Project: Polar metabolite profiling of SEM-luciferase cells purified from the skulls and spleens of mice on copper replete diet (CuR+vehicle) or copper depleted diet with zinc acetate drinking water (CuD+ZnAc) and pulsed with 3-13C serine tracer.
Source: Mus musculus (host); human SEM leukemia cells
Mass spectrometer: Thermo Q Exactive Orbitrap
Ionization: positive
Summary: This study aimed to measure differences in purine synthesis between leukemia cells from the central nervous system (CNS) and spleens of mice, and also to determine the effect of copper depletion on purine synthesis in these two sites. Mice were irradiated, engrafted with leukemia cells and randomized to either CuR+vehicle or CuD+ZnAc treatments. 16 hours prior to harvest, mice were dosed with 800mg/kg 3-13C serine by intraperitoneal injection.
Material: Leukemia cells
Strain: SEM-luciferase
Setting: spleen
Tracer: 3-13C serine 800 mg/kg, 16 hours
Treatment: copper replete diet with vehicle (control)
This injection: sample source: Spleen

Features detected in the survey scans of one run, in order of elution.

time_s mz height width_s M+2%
116 572.402 3.5e5 10 -
116 175.147 3.3e5 11 -
117 824.453 1.1e6 17 -
117 487.268 8.7e5 17 -
117 465.758 7.8e5 10 -
117 482.294 7.6e5 19 -
117 738.917 6.8e5 19 -
117 754.505 6.2e5 56 -
117 424.319 5.9e5 14 -
117 816.589 5.4e5 56 -
117 390.713 5.0e5 11 -
117 814.655 4.9e5 53 -
117 791.507 4.1e5 32 -
117 872.514 4.1e5 11 -
119 399.336 7.0e5 21 -
119 467.272 6.9e5 22 -
119 585.324 6.1e5 18 -
119 496.775 6.0e5 23 -
119 680.410 5.4e5 17 -
119 315.111 5.2e5 24 -
119 474.763 4.7e5 15 -
119 512.952 4.3e5 11 -
119 350.289 4.2e5 26 -
119 272.214 4.0e5 19 -
119 402.243 3.9e5 8 -
120 522.322 1.1e6 21 -
120 654.383 8.5e5 21 -
120 828.484 7.7e5 16 -
120 370.716 6.9e5 23 -
120 321.228 6.4e5 19 -
120 782.440 5.8e5 23 -
120 349.207 4.5e5 17 -
120 300.205 4.1e5 15 -
120 277.191 3.7e5 14 -
120 247.221 3.6e5 19 -
120 72.489 3.5e5 11 -
121 465.256 1.2e6 22 -
121 360.164 1.1e6 21 -
121 790.503 7.5e5 45 -
121 368.701 6.9e5 21 -
121 428.347 6.6e5 21 -
121 717.405 4.7e5 14 -
121 427.336 4.6e5 14 -
121 332.317 4.6e5 70 -
121 191.106 4.5e5 30 -
121 541.299 3.8e5 9 -
121 305.235 3.6e5 13 -
121 72.041 3.2e5 11 -
122 401.741 1.2e6 17 -
122 424.341 5.5e5 28 -
122 760.430 5.1e5 22 -
122 332.135 4.8e5 15 -
122 340.194 4.4e5 20 -
122 415.189 4.3e5 15 -
122 376.192 4.2e5 10 -
122 412.724 3.5e5 9 -
123 399.726 1.1e6 15 -
123 676.378 1.0e6 17 -
123 636.382 8.3e5 17 -
123 308.268 7.3e5 25 -
123 781.430 7.1e5 20 -
123 326.695 6.0e5 17 -
123 720.405 5.8e5 20 -
123 546.319 4.5e5 25 -
123 578.304 4.0e5 13 -
123 549.333 3.2e5 8 -
123 163.147 3.1e5 7 -
124 266.165 1.2e6 15 -
124 366.281 6.8e5 39 -
124 424.143 6.6e5 13 -
124 346.690 5.9e5 14 -
124 452.251 5.7e5 21 -
124 517.088 4.1e5 5 -
126 474.263 1.0e6 15 -
126 309.215 9.6e5 24 -
126 198.184 8.1e5 30 -
126 163.075 7.5e5 33 -
126 209.152 6.8e5 34 -
126 670.206 5.2e5 9 -
126 118.065 5.1e5 51 -
126 304.288 5.0e5 54 -
126 430.240 4.6e5 17 -
126 633.354 4.6e5 11 -
126 798.599 3.5e5 9 -
126 764.432 3.1e5 7 -
127 230.170 1.2e6 14 -
127 460.285 1.2e6 13 -
127 348.706 1.1e6 18 -
127 592.355 1.0e6 17 -
127 377.716 9.9e5 17 -
127 457.278 9.1e5 109 -
127 398.304 8.6e5 20 -
127 371.307 7.6e5 17 -
127 607.338 6.1e5 20 -
127 503.276 5.6e5 10 -
127 275.223 5.6e5 23 -
127 236.043 5.0e5 6 -
127 208.168 4.9e5 45 -
127 519.288 4.8e5 8 -
127 565.249 4.8e5 9 -
127 295.200 4.6e5 21 -
127 123.080 4.4e5 32 -
127 195.137 3.9e5 10 -
127 748.495 3.8e5 51 -
127 286.191 3.8e5 36 -
128 370.276 1.0e6 17 -
128 445.026 7.1e5 8 -
128 490.256 6.3e5 13 -
128 328.096 4.6e5 24 -
128 534.278 4.1e5 11 -
128 477.201 3.5e5 9 -
129 415.231 8.2e5 13 -
130 253.094 9.9e5 7 -
130 368.261 8.3e5 16 -
130 446.234 7.3e5 14 -
130 192.137 6.9e5 23 -
130 459.254 5.5e5 17 -
130 301.273 5.0e5 11 -
130 89.841 4.2e5 18 -
130 397.357 3.9e5 38 -
131 198.148 1.1e6 9 -
131 163.132 8.7e5 17 -
131 411.200 8.7e5 10 -
131 237.165 8.6e5 11 -
131 455.222 5.3e5 11 -
131 342.248 5.3e5 11 -
131 216.156 4.6e5 10 -
131 386.271 4.6e5 8 -
131 706.558 4.2e5 60 -
131 288.218 4.1e5 8 -
131 250.172 3.6e5 21 -
131 240.227 3.4e5 11 -
131 211.095 2.9e5 7 -
132 847.223 1.0e6 7 -
132 316.234 1.0e6 9 -
132 402.211 9.7e5 9 -
132 412.232 9.6e5 10 -
132 216.193 7.2e5 16 -
132 120.080 5.6e5 18 -
132 258.162 5.4e5 10 -
132 247.082 4.7e5 46 -
134 193.143 7.4e5 11 -
134 367.177 6.7e5 10 -
134 226.077 6.5e5 17 -
134 453.317 6.0e5 15 -
134 360.258 6.0e5 10 -
134 666.235 5.5e5 11 -
134 135.101 4.4e5 31 -
134 75.055 4.2e5 47 -
134 314.220 4.1e5 10 -
135 242.170 5.3e5 24 -
135 136.086 5.3e5 11 -
135 165.113 5.1e5 8 -
135 164.073 4.4e5 14 -
135 325.956 3.8e5 8 -
136 156.138 4.9e5 17 -
136 323.156 3.1e5 17 -
137 431.011 9.9e5 15 -
137 332.229 5.4e5 17 -
137 239.062 4.5e5 17 -
137 489.060 4.1e5 7 -
137 119.089 4.1e5 37 -
137 368.209 3.8e5 23 -
137 261.123 2.8e5 7 -
137 839.605 2.5e5 16 -
138 324.203 3.8e5 30 -
138 340.180 2.8e5 20 -
139 314.169 5.9e5 18 -
139 207.055 5.5e5 16 -
139 773.556 4.2e5 46 -
139 358.351 3.9e5 67 -
139 627.501 3.7e5 9 -
139 89.842 3.4e5 25 -
139 87.511 3.3e5 44 -
139 84.396 3.2e5 44 -
139 829.524 2.7e5 15 -
139 89.618 2.6e5 14 -
139 798.598 2.6e5 14 -
139 128.070 2.4e5 9 -
139 203.061 2.3e5 7 -
140 196.096 1.2e6 15 -
140 252.072 8.2e5 14 -
140 208.014 5.6e5 13 -
140 219.110 5.3e5 14 -
140 202.085 3.8e5 13 -
140 141.138 3.6e5 77 -
142 718.504 4.0e5 54 -
142 274.193 3.1e5 29 -
142 797.556 3.1e5 30 -
142 242.207 2.9e5 10 -
142 152.070 2.7e5 29 -
142 219.054 2.5e5 10 -
143 274.266 5.0e5 21 -
143 174.148 4.6e5 17 -
143 217.101 4.1e5 11 -
143 158.096 3.2e5 33 -
143 350.289 2.7e5 20 -
143 767.545 2.7e5 25 -
143 483.034 2.6e5 8 -
143 109.101 2.2e5 9 -
144 156.080 4.9e5 20 -
144 793.562 3.8e5 15 -
145 212.147 7.0e5 14 -
145 144.927 3.1e5 13 -
145 841.596 2.4e5 17 -
145 694.890 2.2e5 8 -
146 227.172 8.4e5 17 -
146 780.558 3.1e5 59 -
146 470.267 2.6e5 14 -
147 400.284 4.5e5 59 -
147 176.139 4.1e5 30 -
147 418.002 3.5e5 13 -
147 725.525 2.8e5 23 -
147 819.611 2.8e5 15 -
147 306.252 2.7e5 29 -
147 313.131 2.7e5 7 -
147 736.509 2.6e5 9 -
147 290.259 2.1e5 10 -
148 246.237 5.6e5 18 -
148 868.624 2.8e5 24 -
150 443.247 4.2e5 13 -
150 182.092 4.0e5 9 -
150 165.113 3.7e5 15 -
150 137.082 2.8e5 14 -
151 308.941 5.0e5 28 -
151 818.607 4.8e5 31 -
151 514.898 4.3e5 25 -
151 124.075 4.1e5 10 -
151 270.147 3.9e5 17 -
151 142.122 3.5e5 29 -
151 156.149 3.5e5 41 -
151 443.279 3.0e5 23 -
151 301.273 2.6e5 8 -
152 284.925 8.8e5 29 -
152 167.081 8.6e5 15 -
152 170.117 7.7e5 17 -
152 475.045 7.6e5 15 -
152 844.624 5.1e5 36 -
152 188.127 3.6e5 31 -
152 429.264 3.5e5 17 -
152 181.025 3.1e5 8 -
152 203.061 3.0e5 10 -
152 752.485 2.5e5 11 -
152 371.307 2.5e5 10 -
153 104.070 3.5e5 45 -
153 368.297 3.0e5 20 -
154 196.154 7.2e5 10 -
154 253.122 5.1e5 18 -
154 218.208 3.1e5 20 -
154 155.106 2.4e5 28 -
154 250.172 2.3e5 14 -
155 168.122 1.2e6 11 -
155 173.078 3.9e5 10 -
155 281.130 3.5e5 65 -
155 116.107 2.5e5 22 -
155 337.315 2.3e5 14 -
155 294.106 2.2e5 8 -
155 399.336 2.2e5 7 -
157 428.359 5.0e5 38 -
157 89.059 4.3e5 25 -
157 298.174 4.0e5 24 -
157 258.162 3.5e5 23 -
157 370.313 3.2e5 11 -
157 424.341 3.0e5 24 -
157 166.086 2.8e5 36 -
157 150.026 2.5e5 7 -
157 438.195 2.1e5 18 -
157 71.939 1.9e5 5 -
158 298.085 1.0e6 17 -
158 504.857 6.7e5 13 -
158 304.200 5.0e5 21 -
158 208.152 4.5e5 16 -
158 182.164 4.0e5 57 -
158 100.075 3.6e5 15 -
158 207.016 3.5e5 57 -
158 350.310 2.8e5 103 -
158 771.538 2.7e5 10 -
158 253.094 2.6e5 5 -
158 426.347 2.2e5 11 -
158 460.286 2.1e5 9 -
159 164.066 2.8e5 18 -
159 461.332 2.5e5 21 -
160 72.081 2.3e5 15 -
160 384.291 1.9e5 14 -
160 774.509 1.9e5 11 -
161 453.318 2.5e5 8 -
162 126.102 4.6e5 8 -
162 456.891 3.6e5 23 -
162 134.081 3.1e5 9 -
162 159.112 2.6e5 23 -
162 789.515 2.3e5 10 -
163 350.289 2.3e5 8 -
165 155.081 3.0e5 9 -
165 585.193 2.4e5 7 -
165 754.537 2.3e5 17 -
167 222.111 9.0e5 25 -
167 498.849 6.3e5 25 -
167 215.136 2.8e5 92 -
167 836.515 2.7e5 22 -
167 798.599 2.5e5 8 -
167 87.287 2.3e5 18 -
167 109.101 2.2e5 16 -
167 90.177 2.1e5 13 -
168 125.070 7.0e5 5 -
168 190.107 6.6e5 16 -
168 910.822 5.5e5 14 48
168 488.859 5.3e5 11 -
168 505.948 4.8e5 13 -
168 254.154 4.2e5 22 -
168 483.879 4.1e5 21 -
168 502.011 4.1e5 6 -
168 255.200 3.7e5 24 -
168 627.500 3.6e5 13 -
168 223.103 3.5e5 23 -
168 422.298 3.4e5 16 -
168 144.065 2.9e5 32 -
168 193.001 2.8e5 8 -
168 450.326 2.6e5 15 -
168 395.377 2.5e5 14 -
168 299.150 2.5e5 14 -
168 458.281 2.4e5 21 -
168 577.380 2.4e5 14 -
169 557.161 9.4e5 18 -
169 900.832 8.7e5 11 37
169 894.823 5.4e5 11 -
169 244.148 2.7e5 18 -
169 89.842 2.5e5 21 -
169 194.117 2.4e5 14 -
169 219.054 2.1e5 15 -
170 153.065 5.4e5 13 -
170 881.849 4.5e5 14 -
170 229.150 4.3e5 33 -
170 239.134 3.5e5 32 -
170 505.381 3.5e5 9 -
170 353.308 3.5e5 38 -
170 154.049 2.6e5 17 -
170 78.174 2.1e5 14 -
170 370.313 2.1e5 8 -
171 250.087 4.7e5 9 -
171 646.367 4.0e5 18 -
171 435.290 2.8e5 8 -
173 475.975 6.5e5 22 -
173 690.393 3.8e5 16 -
173 423.252 3.0e5 19 -
173 426.335 2.4e5 15 -
173 112.075 2.1e5 37 -
174 474.983 8.8e5 23 -
174 905.866 7.9e5 13 -
174 160.133 5.7e5 15 -
174 486.975 5.5e5 14 -
174 104.107 4.3e5 61 -
174 497.313 3.4e5 17 -
174 469.878 3.2e5 15 -
174 797.556 2.4e5 11 -
175 231.079 4.3e5 17 -
175 445.911 4.2e5 40 -
175 102.054 4.0e5 24 -
175 884.833 3.5e5 7 -
175 309.215 2.8e5 11 -
175 522.322 2.6e5 8 -
175 628.850 2.5e5 13 -
175 723.480 2.1e5 11 -
175 324.275 2.0e5 63 -
176 202.179 1.1e6 17 -
176 123.066 1.0e6 15 -
176 442.012 9.7e5 21 -
176 149.081 9.2e5 16 -
176 168.112 8.9e5 16 -
176 126.102 8.0e5 16 -
176 166.097 7.9e5 13 -
176 150.102 7.6e5 10 -
176 164.081 5.5e5 10 -
176 138.066 5.2e5 13 -
176 192.086 5.1e5 10 -
176 117.065 4.9e5 10 -
176 780.426 4.7e5 17 -
176 484.872 4.5e5 23 -
176 558.315 4.0e5 11 -
176 401.240 4.0e5 14 -
176 514.288 3.7e5 18 -
176 694.387 3.2e5 15 -
176 377.214 3.2e5 15 -
176 401.324 3.0e5 5 -
176 136.039 2.5e5 30 -
177 209.100 6.7e5 23 -
177 523.922 4.6e5 14 -
177 412.914 3.9e5 32 -
177 368.297 3.3e5 10 -
177 114.127 3.2e5 13 -
177 357.721 2.8e5 9 -
177 470.266 2.8e5 10 -
177 752.485 2.6e5 38 -
178 412.298 4.1e5 28 -
178 139.050 3.5e5 23 -
178 480.919 3.3e5 29 -
178 650.863 3.1e5 19 -
178 665.430 2.9e5 67 -
178 750.375 2.8e5 30 -
179 449.942 9.8e5 37 -
179 125.082 4.8e5 13 -
